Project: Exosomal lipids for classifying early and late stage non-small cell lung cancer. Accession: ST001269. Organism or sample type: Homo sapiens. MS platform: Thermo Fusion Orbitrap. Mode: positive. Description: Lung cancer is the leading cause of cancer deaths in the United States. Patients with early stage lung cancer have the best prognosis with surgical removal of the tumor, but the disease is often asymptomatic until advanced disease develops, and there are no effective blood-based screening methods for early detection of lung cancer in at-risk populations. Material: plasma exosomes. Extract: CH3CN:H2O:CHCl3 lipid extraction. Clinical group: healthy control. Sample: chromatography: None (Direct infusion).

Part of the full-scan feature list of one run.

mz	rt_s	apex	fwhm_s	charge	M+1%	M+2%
850.786	520	5.8e4	151	-	-	-
315.309	520	4.9e4	75	-	-	-
467.301	520	4.5e4	48	-	-	-
584.357	520	3.9e4	43	-	-	-
901.726	520	3.8e4	92	-	-	-
274.274	520	3.6e4	38	-	-	-
921.731	526	4.7e4	38	-	-	-
309.279	526	4.6e4	151	-	-	-
700.484	526	3.9e4	54	-	-	-
736.433	526	3.7e4	54	-	-	-
300.202	536	9.1e5	167	-	-	-
688.630	536	4.7e4	75	-	-	-
626.484	536	4.4e4	54	-	-	-
794.606	536	3.4e4	48	-	-	-
786.601	542	4.1e5	27	-	-	-
612.181	542	4.1e4	102	-	-	-
278.211	542	3.6e4	113	-	-	-
305.288	542	3.3e4	48	-	-	-
704.578	553	4.4e4	102	-	-	-
598.452	553	4.0e4	54	-	-	-
460.254	553	3.8e4	113	-	-	-
473.279	553	3.6e4	81	-	-	-
660.598	558	4.3e4	140	-	-	-
638.608	558	3.9e4	32	-	-	-
902.817	563	1.1e5	38	-	-	-
812.616	563	8.2e4	81	-	-	-
838.838	563	4.0e4	75	-	-	-
356.069	563	3.5e4	81	-	-	-
600.394	574	4.1e4	48	-	-	-
900.801	580	1.9e5	92	-	-	-
878.809	580	4.8e4	151	-	-	-
922.786	580	4.3e4	54	-	-	-
584.357	580	4.1e4	43	-	-	-
582.465	580	3.6e4	70	-	-	-
713.700	585	3.2e4	43	-	-	-
656.458	590	3.7e4	38	-	-	-
1216.323	601	4.2e4	54	-	-	-
